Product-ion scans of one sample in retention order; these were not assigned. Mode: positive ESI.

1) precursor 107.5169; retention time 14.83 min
mz=79.0157, rel_int=23
mz=86.0066, rel_int=65
mz=95.0108, rel_int=100
mz=95.0298, rel_int=27
mz=96.0109, rel_int=30
mz=97.9517, rel_int=73
mz=98.0127, rel_int=38

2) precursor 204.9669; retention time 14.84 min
mz=114.9708, rel_int=49
mz=137.9889, rel_int=14
mz=142.9770, rel_int=24
mz=150.9795, rel_int=18
mz=160.0194, rel_int=42
mz=161.0305, rel_int=19
mz=162.9502, rel_int=14
mz=172.0271, rel_int=16
mz=178.0534, rel_int=14
mz=180.9858, rel_int=19
mz=181.0131, rel_int=22
mz=183.0218, rel_int=18
mz=183.9081, rel_int=17
mz=184.0601, rel_int=14
mz=185.0594, rel_int=22
mz=187.0358, rel_int=24
mz=192.0402, rel_int=100
mz=204.9687, rel_int=28

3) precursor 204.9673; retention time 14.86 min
mz=114.9707, rel_int=30
mz=128.9503, rel_int=18
mz=137.9857, rel_int=17
mz=160.0182, rel_int=41
mz=169.0226, rel_int=23
mz=172.0278, rel_int=35
mz=178.0656, rel_int=14
mz=181.0307, rel_int=20
mz=181.9482, rel_int=36
mz=185.0606, rel_int=28
mz=186.9571, rel_int=20
mz=190.0668, rel_int=28
mz=191.9445, rel_int=15
mz=192.0388, rel_int=100
mz=193.0538, rel_int=20
mz=196.9613, rel_int=16
mz=197.9661, rel_int=13
mz=202.9331, rel_int=21

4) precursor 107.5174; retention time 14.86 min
mz=76.9987, rel_int=17
mz=86.0070, rel_int=100
mz=93.0215, rel_int=20
mz=94.9866, rel_int=21
mz=95.0124, rel_int=69
mz=96.0068, rel_int=25
mz=97.0048, rel_int=11
mz=98.0129, rel_int=12
mz=98.9999, rel_int=7

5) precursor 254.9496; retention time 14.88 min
mz=113.9662, rel_int=10
mz=131.9730, rel_int=12
mz=183.9004, rel_int=10
mz=188.9374, rel_int=11
mz=195.9122, rel_int=11
mz=202.0874, rel_int=15
mz=203.9379, rel_int=22
mz=212.9641, rel_int=9
mz=213.9232, rel_int=100
mz=218.9282, rel_int=11
mz=230.9520, rel_int=19
mz=231.9384, rel_int=27
mz=234.9260, rel_int=13
mz=234.9482, rel_int=34
mz=236.9430, rel_int=15
mz=241.0096, rel_int=10
mz=252.9544, rel_int=18
mz=254.9514, rel_int=17

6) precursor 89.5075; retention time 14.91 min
mz=77.9990, rel_int=9
mz=79.0113, rel_int=1
mz=82.9977, rel_int=2
mz=86.0069, rel_int=4
mz=87.0041, rel_int=100

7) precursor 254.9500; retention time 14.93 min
mz=99.9869, rel_int=14
mz=133.9155, rel_int=15
mz=167.9155, rel_int=13
mz=169.9322, rel_int=19
mz=186.9382, rel_int=15
mz=190.9554, rel_int=13
mz=195.9088, rel_int=14
mz=201.9225, rel_int=21
mz=203.9368, rel_int=17
mz=204.9445, rel_int=11
mz=213.9245, rel_int=100
mz=214.9245, rel_int=28
mz=231.9332, rel_int=33
mz=232.9325, rel_int=33
mz=236.9367, rel_int=16
mz=243.0601, rel_int=12
mz=250.9265, rel_int=13
mz=254.9510, rel_int=58

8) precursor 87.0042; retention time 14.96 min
mz=77.0004, rel_int=9
mz=78.0013, rel_int=18
mz=84.9609, rel_int=14
mz=87.0051, rel_int=100

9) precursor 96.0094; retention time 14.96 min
mz=77.9992, rel_int=9
mz=87.0039, rel_int=100
mz=90.9487, rel_int=3
mz=94.0403, rel_int=2
mz=94.0662, rel_int=7
mz=96.0092, rel_int=57

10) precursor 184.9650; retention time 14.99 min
mz=90.9464, rel_int=13
mz=97.9680, rel_int=80
mz=105.9379, rel_int=11
mz=113.9641, rel_int=74
mz=114.9711, rel_int=13
mz=115.9799, rel_int=40
mz=118.9442, rel_int=8
mz=119.9502, rel_int=8
mz=126.9576, rel_int=10
mz=131.9754, rel_int=59
mz=136.9519, rel_int=11
mz=141.9576, rel_int=44
mz=145.9314, rel_int=9
mz=154.9880, rel_int=8
mz=159.9701, rel_int=100
mz=163.9401, rel_int=15
mz=177.9781, rel_int=13
mz=181.9523, rel_int=15

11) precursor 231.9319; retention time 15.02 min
mz=91.0555, rel_int=7
mz=92.0549, rel_int=10
mz=111.9719, rel_int=7
mz=130.0740, rel_int=9
mz=139.9911, rel_int=7
mz=141.9605, rel_int=7
mz=142.0751, rel_int=7
mz=168.0555, rel_int=7
mz=169.9314, rel_int=7
mz=175.0395, rel_int=9
mz=186.0688, rel_int=6
mz=187.0831, rel_int=6
mz=204.9679, rel_int=6
mz=214.0752, rel_int=8
mz=226.9559, rel_int=13
mz=230.0079, rel_int=8
mz=230.0432, rel_int=8
mz=230.0905, rel_int=100

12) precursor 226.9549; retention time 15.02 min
mz=91.0551, rel_int=32
mz=97.9708, rel_int=19
mz=118.9427, rel_int=20
mz=118.9683, rel_int=15
mz=128.0636, rel_int=32
mz=136.9437, rel_int=16
mz=145.9296, rel_int=15
mz=147.0439, rel_int=22
mz=157.0641, rel_int=32
mz=159.9684, rel_int=16
mz=161.9474, rel_int=17
mz=163.9403, rel_int=44
mz=175.0374, rel_int=17
mz=181.9511, rel_int=100
mz=184.9598, rel_int=15
mz=186.9545, rel_int=52
mz=204.9683, rel_int=48
mz=213.0564, rel_int=28

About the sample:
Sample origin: Citrus sinensis
MS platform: maXis 4G
Preparation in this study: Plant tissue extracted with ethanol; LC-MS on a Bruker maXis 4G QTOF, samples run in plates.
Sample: genotype: rootstock: Sour Orange; hlb disease rating: 2.5; material: Budwood; strain: Parson Brown; health: Survivor
Dataset: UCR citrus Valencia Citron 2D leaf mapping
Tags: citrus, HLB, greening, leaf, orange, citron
